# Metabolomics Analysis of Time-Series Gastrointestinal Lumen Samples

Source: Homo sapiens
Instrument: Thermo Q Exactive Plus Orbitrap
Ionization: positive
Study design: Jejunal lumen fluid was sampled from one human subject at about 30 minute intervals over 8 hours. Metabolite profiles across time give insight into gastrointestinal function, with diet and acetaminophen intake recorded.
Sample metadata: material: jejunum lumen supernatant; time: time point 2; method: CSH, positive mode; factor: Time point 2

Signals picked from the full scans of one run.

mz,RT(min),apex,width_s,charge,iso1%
359.3281,6.34,1.1e5,9,-,-
343.3331,6.35,2.3e5,14,-,-
822.4787,6.35,1.4e5,3,-,-
422.3282,6.35,1.2e5,11,-,-
385.3803,6.35,9.4e4,8,-,-
449.3390,6.36,2.9e5,10,-,-
230.1413,6.36,8.6e4,13,-,-
181.1704,6.36,8.5e4,6,-,-
900.4959,6.37,2.0e5,5,1,50
341.3177,6.37,1.8e5,17,-,-
130.1618,6.37,8.8e4,2,-,-
832.5085,6.37,4.0e5,5,1,37
236.1684,6.37,1.7e5,8,-,-
196.1810,6.37,1.7e5,7,-,-
579.5367,6.37,1.4e5,3,-,-
383.3647,6.37,1.2e5,4,-,-
297.2631,6.37,1.1e5,5,-,-
890.4669,6.37,8.4e4,4,-,-
180.1026,6.38,1.5e5,10,-,-
259.1483,6.39,4.5e5,241,-,-
350.2554,6.39,1.6e5,17,-,-
450.3423,6.39,1.0e5,6,-,-
968.4833,6.39,1.0e5,4,-,-
158.0633,6.40,7.4e4,11,-,-
196.1598,6.40,1.7e5,15,-,-
214.1131,6.40,1.6e5,16,-,-
214.0644,6.40,1.3e5,8,-,-
178.1233,6.40,1.2e5,10,-,-
302.1416,6.40,9.6e4,3,-,-
132.1387,6.40,9.2e4,2,-,-
217.0987,6.40,9.1e4,4,-,-
233.1218,6.40,8.9e4,1,-,-
450.3594,6.41,1.6e5,9,-,-
196.1214,6.43,1.0e5,16,-,-
281.2680,6.43,1.0e5,10,-,-
199.1813,6.43,9.4e4,4,-,-
214.9575,6.44,1.9e5,4,-,-
213.2286,6.44,1.9e5,6,-,-
209.2019,6.44,1.1e5,4,-,-
170.0276,6.44,9.1e4,3,-,-
198.2392,6.44,8.7e4,4,-,-
198.9575,6.44,8.5e4,5,-,-
214.1166,6.45,1.5e5,10,-,-
490.8713,6.45,9.4e4,11,-,-
124.0874,6.45,9.2e4,4,-,-
310.2389,6.45,8.3e4,11,-,-
243.9425,6.46,1.0e5,7,-,-
196.1619,6.46,1.3e5,5,-,-
304.2621,6.46,1.2e5,2,-,-
142.1596,6.46,1.1e5,7,-,-
214.0624,6.46,1.1e5,4,-,-
462.8749,6.46,1.0e5,4,-,-
140.9974,6.46,9.7e4,3,-,-
125.1078,6.47,4.1e5,32,-,-
708.5143,6.47,1.6e5,3,-,-
480.8420,6.49,8.8e4,3,-,-
155.1548,6.49,8.2e4,9,-,-
258.1507,6.50,1.8e5,27,-,-
140.9972,6.50,1.0e5,5,-,-
156.1390,6.50,8.2e4,14,-,-
605.4777,6.52,3.2e5,4,1,51
196.1807,6.52,1.7e5,4,-,-
628.5533,6.52,1.4e5,3,-,-
621.4511,6.52,1.1e5,3,-,-
434.0184,6.52,8.2e4,4,-,-
600.5220,6.53,2.9e5,4,1,33
198.1967,6.53,1.3e5,8,-,-
197.1682,6.53,1.1e5,36,-,-
183.1946,6.53,9.5e4,2,-,-
588.8212,6.53,8.7e4,2,-,-
198.1775,6.54,3.0e5,38,-,-
198.9575,6.54,1.0e5,4,-,-
228.1970,6.55,7.7e4,16,-,-
122.0968,6.57,1.2e5,6,-,-
166.0980,6.57,8.2e4,5,-,-
284.9113,6.58,1.0e5,8,-,-
140.9978,6.58,9.0e4,4,-,-
214.0645,6.59,1.3e5,5,-,-
398.8989,6.60,1.4e5,19,-,-
158.0198,6.60,1.2e5,35,-,-
215.1058,6.61,1.1e5,11,-,-
696.6521,6.61,8.3e4,4,-,-
676.8663,6.62,1.0e5,3,-,-
140.9974,6.62,9.6e4,8,-,-
275.2785,6.62,7.7e4,3,-,-
196.1808,6.62,1.7e5,10,-,-
414.8697,6.62,1.3e5,5,-,-
125.9866,6.62,1.3e5,4,-,-
178.1234,6.62,1.2e5,4,-,-
624.2383,6.62,1.0e5,3,1,42
164.9308,6.62,9.7e4,4,-,-
652.6740,6.64,2.3e5,5,1,48
196.2219,6.64,9.9e4,15,-,-
448.3514,6.64,8.1e4,4,-,-
587.5508,6.65,4.4e5,5,1,38
198.2365,6.65,9.6e4,11,-,-
610.6273,6.65,2.9e5,5,1,40
553.4611,6.66,1.5e5,3,-,-
304.2622,6.66,1.3e5,11,-,-
238.0685,6.66,7.3e4,7,-,-
666.6899,6.67,2.5e5,5,1,43
449.1557,6.67,1.2e5,3,-,-
196.1189,6.67,1.1e5,3,-,-
195.1865,6.67,9.7e4,11,-,-
157.9905,6.67,8.6e4,2,-,-
569.4352,6.68,1.5e5,3,-,-
196.1598,6.68,1.7e5,7,-,-
548.5064,6.68,1.0e5,3,-,-
321.2608,6.69,1.1e5,5,-,-
160.0317,6.69,1.1e5,2,-,-
200.9529,6.69,1.0e5,1,-,-
236.1684,6.70,1.8e5,7,-,-
186.2225,6.70,1.6e5,13,-,-
334.2366,6.70,1.2e5,15,-,-
602.8622,6.70,1.1e5,16,-,-
431.2396,6.70,9.1e4,2,-,-
378.2991,6.70,8.2e4,4,-,-
239.1495,6.71,1.0e5,13,-,-
230.1413,6.71,9.8e4,8,-,-
214.1204,6.71,9.2e4,4,-,-
415.2739,6.72,2.9e5,47,-,-
336.2521,6.72,2.2e5,44,-,-
478.8456,6.72,1.2e5,8,-,-
140.0687,6.72,1.2e5,3,-,-
227.2074,6.72,1.2e5,7,-,-
469.3305,6.72,1.1e5,5,-,-
366.3744,6.72,1.1e5,5,-,-
360.3252,6.72,1.1e5,2,-,-
663.4561,6.72,9.4e4,3,-,-
157.0841,6.72,8.8e4,16,-,-
666.8382,6.72,8.1e4,6,-,-
214.1095,6.73,2.9e5,11,-,-
196.1804,6.73,1.6e5,9,-,-
415.2129,6.73,8.9e4,10,-,-
198.2385,6.73,7.6e4,13,-,-
157.9920,6.74,8.8e4,6,-,-
592.8335,6.74,8.0e4,11,-,-
234.1158,6.74,7.6e4,5,-,-
196.1208,6.74,1.1e5,12,-,-
744.8539,6.74,8.1e4,3,-,-
679.4331,6.75,2.0e5,4,1,52
717.3893,6.75,1.9e5,4,1,49
701.4149,6.75,9.0e4,4,-,-
780.5540,6.75,8.2e4,4,-,-
252.0467,6.76,2.0e5,26,-,-
724.4909,6.76,1.9e5,4,1,65
158.0353,6.77,1.1e5,10,-,-
214.0306,6.77,4.9e5,4,-,-
173.0791,6.78,2.2e5,24,-,-
304.2622,6.79,1.5e5,10,-,-
215.1058,6.79,1.2e5,13,-,-
198.1775,6.80,2.8e5,12,-,-
141.1392,6.80,1.1e5,2,-,-
198.1342,6.80,9.6e4,6,-,-
556.8629,6.81,1.3e5,5,-,-
228.2335,6.81,9.2e4,8,-,-
275.2786,6.81,8.3e4,3,-,-
227.9561,6.81,7.7e4,10,-,-
228.1970,6.81,7.3e4,11,-,-
142.9967,6.81,2.8e5,152,-,-
530.8625,6.81,1.6e5,9,-,-
626.3508,6.81,1.1e5,11,-,-
140.9976,6.81,9.5e4,5,-,-
712.8376,6.81,8.6e4,3,-,-
450.3426,6.81,8.3e4,4,-,-
237.0768,6.82,1.4e5,10,-,-
197.1683,6.82,1.0e5,24,-,-
354.8959,6.83,1.1e5,16,-,-
566.8912,6.83,8.2e4,5,-,-
196.1620,6.84,1.3e5,3,-,-
524.8454,6.84,1.2e5,7,-,-
196.1567,6.84,8.1e4,16,-,-
180.1601,6.85,1.2e5,4,-,-
252.2330,6.85,7.7e4,10,-,-
196.1809,6.86,1.6e5,9,-,-
196.1599,6.86,1.6e5,3,-,-
220.9351,6.87,2.7e5,171,-,-
214.0675,6.87,2.2e5,24,-,-
130.1618,6.87,1.3e5,4,-,-
214.1165,6.88,1.4e5,5,-,-
589.5328,6.89,2.1e5,3,-,-
1083.9340,6.89,2.1e5,4,1,99
383.3648,6.89,1.7e5,3,-,-
144.1317,6.89,1.5e5,4,-,-
422.8835,6.89,1.5e5,5,-,-
548.7374,6.89,1.4e5,3,-,-
764.5763,6.89,1.3e5,3,-,-
416.3752,6.89,1.2e5,3,-,-
548.2654,6.89,8.9e4,3,-,-
562.5213,6.90,4.4e5,3,1,30
137.1272,6.90,3.5e5,4,-,-
590.5541,6.90,2.5e5,2,1,24
137.3747,6.90,2.1e5,4,-,-
492.4413,6.90,1.9e5,2,-,-
750.5613,6.90,1.9e5,4,-,-
163.1126,6.90,1.9e5,4,-,-
278.8943,6.90,1.7e5,55,-,-
137.3779,6.90,1.5e5,5,-,-
205.1232,6.90,1.4e5,3,-,-
534.4527,6.90,1.3e5,2,-,-
